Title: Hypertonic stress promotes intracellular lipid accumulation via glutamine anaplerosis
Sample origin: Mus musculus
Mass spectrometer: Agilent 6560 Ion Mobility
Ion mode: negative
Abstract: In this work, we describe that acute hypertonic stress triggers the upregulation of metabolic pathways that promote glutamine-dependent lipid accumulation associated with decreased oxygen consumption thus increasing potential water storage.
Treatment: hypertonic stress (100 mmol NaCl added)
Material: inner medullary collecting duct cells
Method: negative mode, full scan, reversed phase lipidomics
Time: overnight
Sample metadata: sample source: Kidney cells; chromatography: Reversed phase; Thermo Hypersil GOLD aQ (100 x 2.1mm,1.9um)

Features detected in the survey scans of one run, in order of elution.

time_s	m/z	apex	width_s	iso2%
511	245.0009	7.9e3	11	-
512	254.9876	1.1e4	43	-
512	255.0048	8.4e3	21	-
512	409.0137	8.3e3	6	-
512	287.0123	7.9e3	10	-
513	359.0018	1.1e4	46	-
513	337.0092	9.1e3	20	-
513	295.0017	8.1e3	18	-
513	494.3614	7.7e3	8	-
515	276.9972	1.1e4	53	-
515	305.0208	8.7e3	33	-
516	283.0040	1.0e4	57	-
517	271.0040	7.9e3	11	-
520	399.0138	9.2e3	8	-
520	244.9961	8.1e3	15	-
521	336.9997	9.5e3	19	-
522	353.0067	9.4e3	19	-
522	231.0041	8.8e3	21	-
523	369.0055	1.2e4	13	-
523	264.9913	1.1e4	50	-
523	377.0098	9.8e3	49	-
523	230.9880	9.7e3	25	-
524	285.0011	1.1e4	221	-
524	445.0140	9.9e3	18	-
526	173.0454	1.2e4	14	-
526	593.4063	1.1e4	11	-
526	808.5342	1.0e4	20	-
527	773.0437	9.6e3	319	-
527	605.0341	8.8e3	11	-
527	827.0535	8.3e3	19	-
528	1269.7647	1.8e4	6	-
528	834.5498	1.3e4	33	-
528	185.0278	1.1e4	17	-
528	395.2438	9.6e3	5	-
528	489.2731	9.5e3	20	-
528	845.0502	8.6e3	192	-
528	829.0501	8.5e3	315	-
528	299.1498	8.5e3	23	-
529	165.0189	1.6e4	9	-
529	547.0244	1.2e4	59	-
529	451.0162	1.1e4	36	-
529	139.0070	1.0e4	6	-
529	833.0498	1.0e4	242	-
529	637.0329	1.0e4	320	-
529	523.4721	8.1e3	28	-
529	158.9771	7.9e3	26	-
529	231.0870	7.8e3	9	-
529	315.1447	7.7e3	15	-
530	459.2289	9.7e3	13	-
530	763.0437	9.0e3	323	-
530	795.0461	9.0e3	321	-
530	905.0556	7.8e3	247	-
531	515.0212	1.1e4	171	-
531	503.0197	1.0e4	127	-
531	818.5543	1.0e4	21	-
531	355.2851	9.3e3	77	-
532	299.0034	1.1e4	24	-
532	505.3318	9.0e3	5	-
532	357.1908	7.9e3	28	-
532	295.0062	7.7e3	11	-
533	421.0129	1.2e4	233	-
533	461.0185	9.8e3	198	-
533	459.0186	9.4e3	53	-
533	837.0497	9.2e3	274	-
533	427.0195	8.9e3	8	-
533	347.0103	8.5e3	19	-
533	835.5522	8.1e3	24	-
535	327.0035	9.3e3	55	-
536	254.9877	1.1e4	32	-
536	273.0093	1.0e4	12	-
536	315.0066	8.9e3	46	-
536	263.0037	8.5e3	21	-
537	377.0087	9.9e3	11	-
541	315.0102	8.8e3	13	-
541	214.9953	8.6e3	32	-
543	419.0147	1.0e4	72	-
543	244.9964	9.6e3	12	-
544	465.4312	1.9e4	17	-
544	303.0043	1.0e4	56	-
544	230.9976	9.5e3	8	-
544	509.4566	8.0e3	12	-
545	209.0032	1.2e4	135	-
545	242.9920	1.2e4	15	-
545	220.9850	9.5e3	178	-
545	261.0008	7.9e3	12	-
546	299.0000	1.1e4	8	-
546	262.9945	1.0e4	7	-
546	337.0275	8.7e3	10	-
547	273.0134	1.1e4	9	-
547	305.0074	9.5e3	44	-
547	271.0037	8.3e3	11	-
549	305.0205	8.7e3	8	-
551	292.9999	8.1e3	46	-
552	264.9912	9.7e3	14	-
553	369.3010	1.4e4	9	-
553	266.9879	9.0e3	8	-
555	677.4337	1.3e4	8	-
555	389.0067	9.3e3	6	-
556	335.2954	2.3e4	8	-
556	295.0030	9.0e3	26	-
